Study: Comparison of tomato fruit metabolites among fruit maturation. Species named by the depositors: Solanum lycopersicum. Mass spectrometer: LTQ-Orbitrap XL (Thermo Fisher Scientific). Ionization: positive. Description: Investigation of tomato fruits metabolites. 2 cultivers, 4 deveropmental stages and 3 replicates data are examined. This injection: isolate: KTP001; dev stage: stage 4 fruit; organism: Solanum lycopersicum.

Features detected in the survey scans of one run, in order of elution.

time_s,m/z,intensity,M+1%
82,284.134,5.9e4,-
82,314.144,4.5e4,-
83,205.064,2.4e5,-
83,177.058,1.4e5,-
83,460.973,7.8e4,-
83,221.092,7.3e4,-
83,258.108,6.7e4,-
83,398.202,6.5e4,-
83,340.087,6.3e4,-
83,578.488,6.0e4,-
83,475.060,5.6e4,-
83,428.213,5.1e4,-
83,157.086,4.9e4,-
83,105.055,4.8e4,-
83,578.583,4.6e4,-
84,326.996,8.7e4,-
84,198.353,6.9e4,-
84,176.055,6.5e4,-
84,264.071,6.2e4,-
84,793.406,5.4e4,-
84,578.608,3.8e4,-
86,312.165,1.1e5,-
86,578.467,9.6e4,-
86,578.410,8.1e4,-
86,578.529,7.2e4,-
86,663.849,6.6e4,-
86,578.595,6.1e4,-
86,199.212,5.0e4,-
86,430.551,3.7e4,-
87,277.092,3.3e5,15
87,132.112,2.2e5,-
87,132.093,2.1e5,-
87,132.111,2.0e5,-
87,132.090,1.8e5,-
87,408.186,1.6e5,-
87,326.988,1.5e5,-
87,294.155,1.4e5,-
87,322.107,9.5e4,-
87,578.402,9.0e4,-
87,578.366,8.3e4,-
87,578.384,7.9e4,-
87,198.350,6.6e4,-
87,578.456,4.4e4,-
88,147.044,3.2e5,-
88,123.044,2.7e5,-
88,369.129,2.2e5,-
88,226.011,2.0e5,-
88,199.130,1.8e5,-
88,326.991,1.7e5,-
88,132.115,1.4e5,-
88,132.088,1.4e5,-
88,458.166,1.4e5,-
88,190.070,9.7e4,-
88,578.423,7.4e4,-
88,363.155,6.5e4,-
88,232.082,4.3e4,-
88,189.991,3.6e4,-
89,119.049,2.1e5,-
89,524.197,1.7e5,-
89,170.045,1.6e5,-
89,578.238,1.2e5,-
89,578.217,1.0e5,-
89,578.293,8.9e4,-
89,578.154,7.3e4,-
89,578.140,6.1e4,-
89,198.357,6.0e4,-
89,362.145,4.8e4,-
89,658.112,4.6e4,-
90,206.102,2.4e5,-
90,307.186,1.4e5,-
90,578.269,9.2e4,-
90,578.225,8.5e4,-
90,578.164,6.7e4,-
90,392.287,5.6e4,-
90,335.770,3.8e4,-
90,131.750,3.5e4,-
91,474.218,1.9e5,23
91,313.176,8.4e4,-
91,276.144,6.6e4,-
91,578.280,6.1e4,-
91,287.980,4.4e4,-
91,366.133,4.4e4,-
93,132.111,1.6e5,-
93,199.132,1.5e5,-
93,276.108,1.3e5,-
93,578.073,8.4e4,-
93,332.074,5.7e4,-
93,278.087,3.9e4,-
93,105.074,3.6e4,-
94,194.085,1.7e5,-
94,326.970,1.3e5,-
94,356.137,1.2e5,-
94,578.063,5.0e4,-
95,166.072,1.1e5,-
95,362.086,1.1e5,-
95,578.082,9.6e4,-
95,370.153,7.5e4,-
95,578.178,6.4e4,-
95,139.050,4.9e4,-
95,211.133,4.0e4,-
95,199.214,3.9e4,-
96,339.155,2.6e5,10
96,578.259,5.8e4,-
96,137.096,4.4e4,-
96,259.075,3.6e4,-
97,328.125,1.3e5,-
97,137.059,6.5e4,-
97,208.100,6.0e4,-
97,397.056,4.4e4,-
99,578.247,6.0e4,-
99,578.437,5.8e4,-
99,578.332,4.5e4,-
99,189.123,3.5e4,-
100,551.196,9.3e4,-
100,378.081,5.8e4,-
100,215.128,4.2e4,-
101,207.050,1.3e5,-
101,189.039,7.9e4,-
101,245.006,6.4e4,-
101,291.084,4.6e4,-
101,203.082,3.9e4,-
103,253.128,1.0e5,-
103,175.024,8.7e4,-
104,229.155,9.1e4,-
104,162.058,6.2e4,-
105,322.055,3.2e5,-
105,104.107,1.8e5,-
105,269.088,8.3e4,-
105,286.092,6.7e4,-
106,137.046,2.2e5,-
106,322.107,6.8e4,-
106,327.005,5.6e4,-
106,152.059,4.6e4,-
106,152.052,4.5e4,-
106,578.477,3.7e4,-
106,151.039,3.5e4,-
108,578.565,4.5e4,-
108,122.027,3.5e4,-
109,567.191,3.4e5,23
109,285.096,1.1e5,-
109,153.054,8.5e4,-
109,326.998,8.1e4,-
109,302.069,3.9e4,-
109,383.145,3.7e4,-
109,578.269,3.6e4,129
110,252.109,8.7e4,-
110,199.135,6.2e4,-
110,380.155,4.8e4,-
110,605.147,4.0e4,-
110,126.066,3.8e4,-
110,282.021,3.7e4,-
110,151.035,3.5e4,-
110,460.194,3.5e4,-
111,142.009,1.2e5,-
111,326.989,7.2e4,-
111,152.060,5.4e4,-
111,284.093,5.1e4,-
111,165.054,4.6e4,-
111,151.061,4.1e4,-
111,139.075,3.8e4,-
111,153.091,3.7e4,-
111,578.456,3.5e4,-
113,199.132,9.0e4,-
113,206.102,6.5e4,-
113,578.426,4.5e4,-
113,360.129,3.8e4,-
113,578.305,3.5e4,-
114,453.186,6.3e4,-
116,322.150,9.3e4,-
116,284.018,4.4e4,-
116,240.134,3.7e4,-
116,132.100,3.5e4,-
117,298.150,1.2e5,-
117,174.076,6.1e4,-
117,364.197,3.8e4,-
119,325.113,9.3e4,-
119,130.526,8.5e4,-
119,199.131,7.7e4,-
119,348.129,7.5e4,-
119,217.107,5.2e4,-
120,452.176,1.2e5,-
120,380.149,1.0e5,21
120,111.044,6.5e4,-
120,183.102,6.2e4,-
120,326.994,6.1e4,-
120,190.107,4.2e4,-
120,378.139,3.6e4,-
122,314.144,9.9e4,16
122,297.118,8.3e4,-
122,126.055,7.0e4,-
122,578.226,5.8e4,-
122,199.096,5.1e4,-
122,249.046,4.0e4,-
122,165.055,3.6e4,-
122,229.143,3.5e4,-
123,184.060,2.7e5,14
123,135.065,5.5e4,-
123,464.158,4.2e4,-
123,181.122,3.9e4,-
123,254.102,3.8e4,-
123,149.023,3.6e4,-
123,335.074,3.5e4,-
124,280.995,5.8e4,-
124,578.283,4.9e4,-
124,811.418,3.7e4,-
127,224.076,1.1e5,-
127,212.092,7.6e4,-
127,385.092,5.5e4,-
127,578.140,4.6e4,-
127,177.034,4.1e4,-
128,238.071,8.7e4,-
128,251.034,7.3e4,-
128,151.075,5.4e4,-
130,195.088,3.3e5,-
130,207.050,1.9e5,8
130,143.034,8.6e4,-
130,245.006,7.4e4,-
130,326.980,6.6e4,-
130,259.129,5.6e4,-
130,168.102,3.6e4,-
130,109.101,3.6e4,-
131,163.133,9.7e4,-
131,189.039,8.9e4,-
132,200.044,6.1e4,-
132,342.139,5.1e4,-
134,120.081,3.2e5,-
134,131.070,5.0e4,-
134,578.301,4.9e4,-
134,154.050,4.1e4,-
134,625.276,3.9e4,-
134,578.447,3.6e4,-
134,197.117,3.5e4,-
135,247.129,1.1e5,-
135,113.133,1.0e5,-
135,161.044,5.7e4,-
135,199.060,4.7e4,-
138,538.127,2.9e5,18
138,540.143,1.0e5,-
138,286.140,6.6e4,-
138,265.023,6.0e4,-
138,111.080,4.8e4,-
139,199.137,6.9e4,-
139,326.998,6.8e4,-
139,191.074,6.5e4,-
139,578.025,4.7e4,-
139,160.072,4.0e4,-
139,109.065,3.8e4,-
141,193.034,4.6e4,-
141,115.075,4.1e4,-
141,139.531,3.5e4,-
142,208.100,1.2e5,-
142,199.132,1.0e5,-
142,103.054,9.5e4,-
142,167.081,5.9e4,-
142,169.134,5.1e4,-
142,578.168,5.1e4,-
144,127.039,3.5e5,-
144,120.065,6.7e4,-
144,578.318,4.6e4,-
145,326.976,9.8e4,-
146,167.083,3.0e5,-
146,148.076,2.0e5,-
146,166.098,1.6e5,-
146,185.165,9.0e4,-
147,286.092,4.1e4,-
148,369.322,1.3e5,-
148,190.107,9.9e4,-
148,577.990,9.1e4,-
148,199.127,7.6e4,-
148,577.883,6.8e4,143
148,282.055,6.0e4,-
148,220.118,4.7e4,-
148,199.051,4.1e4,-
148,658.110,3.8e4,-
148,796.534,3.6e4,-
150,199.134,1.9e5,-
150,190.049,9.6e4,-
150,346.150,8.4e4,-
150,578.090,7.1e4,-
150,199.129,6.0e4,-
150,190.088,5.8e4,-
150,199.216,5.0e4,-
150,578.347,4.1e4,-
150,358.113,3.6e4,-
150,199.117,3.5e4,-
151,326.985,1.6e5,-
151,578.183,8.7e4,-
151,190.041,8.6e4,-
151,578.168,7.4e4,-
151,534.191,7.1e4,-
151,578.111,6.9e4,-
151,578.154,6.7e4,-
151,577.949,6.5e4,-
151,190.086,6.2e4,-
151,346.956,5.3e4,-
151,209.092,5.3e4,-
151,190.025,5.3e4,-
151,190.094,4.7e4,-
151,190.097,4.4e4,-
151,266.011,4.4e4,-
151,199.149,3.9e4,-
151,204.042,3.6e4,-
151,199.145,3.5e4,-
152,120.084,3.5e5,-
152,326.980,1.7e5,-
152,199.137,1.7e5,-
152,578.101,1.2e5,-
152,190.061,1.1e5,-
152,120.092,1.1e5,-
152,190.057,1.1e5,-
152,190.065,1.0e5,-
152,120.067,1.0e5,-
152,190.045,1.0e5,-
152,120.067,9.8e4,-
152,190.069,9.8e4,-
152,120.069,9.3e4,-
152,578.122,9.2e4,-
152,190.077,8.9e4,-
152,190.083,8.4e4,-
152,472.246,8.3e4,-
152,120.094,8.3e4,-
152,190.037,8.1e4,-
152,578.249,7.8e4,-
152,578.195,7.7e4,-
152,198.356,6.9e4,-
152,165.838,6.7e4,-
152,120.097,6.7e4,-
152,190.033,6.4e4,-
152,190.029,6.4e4,-
152,680.034,6.1e4,-
152,190.091,5.4e4,-
152,165.590,5.3e4,38
152,166.338,4.9e4,-
152,120.234,4.8e4,-
152,658.124,4.1e4,-
152,793.422,4.1e4,-
152,190.100,3.7e4,-
152,556.364,3.6e4,-
154,148.076,2.9e5,15
154,120.087,1.7e5,-
154,120.086,1.7e5,-
154,120.074,1.6e5,-
154,190.053,1.1e5,-
154,107.049,9.7e4,-
154,190.073,9.5e4,-
154,166.335,8.9e4,-
154,190.080,8.5e4,-
154,578.042,8.4e4,-
154,120.095,6.8e4,-
154,578.000,6.7e4,-
154,685.281,6.5e4,-
154,250.039,5.9e4,-
154,166.303,5.8e4,-
154,166.584,5.4e4,-
154,198.353,4.9e4,-
154,198.361,4.8e4,-
154,199.153,4.5e4,-
154,254.102,4.0e4,-
154,165.869,3.8e4,-
154,166.319,3.7e4,-
155,326.973,1.2e5,-
155,578.061,1.2e5,42
155,508.202,1.1e5,-
155,285.083,7.3e4,-
155,578.024,6.6e4,-
155,432.222,5.7e4,-
155,369.112,5.3e4,-
155,198.350,3.8e4,-
155,520.202,3.8e4,-
156,578.338,1.3e5,-
156,166.107,1.3e5,-
156,166.102,1.1e5,-
156,166.111,1.1e5,-
156,166.304,3.9e4,-
157,166.070,1.5e5,-
157,166.066,1.5e5,-
157,326.994,1.2e5,-
157,550.164,6.5e4,-
157,457.021,5.6e4,-
157,578.518,4.8e4,-
157,147.041,3.9e4,-
159,326.989,1.3e5,-
159,382.186,6.6e4,-
159,578.277,6.5e4,-
159,578.209,6.5e4,-
159,810.917,6.4e4,-
159,327.002,6.2e4,-
159,120.093,5.9e4,-
159,578.259,5.9e4,-
159,192.066,5.6e4,-
159,166.335,5.5e4,-
159,131.044,3.9e4,-
159,793.435,3.5e4,-
160,120.066,9.2e4,-
160,310.128,5.7e4,-
160,578.382,4.1e4,-
160,457.011,3.5e4,-
161,328.139,1.0e5,-
161,138.091,6.4e4,-
163,127.039,3.0e5,-
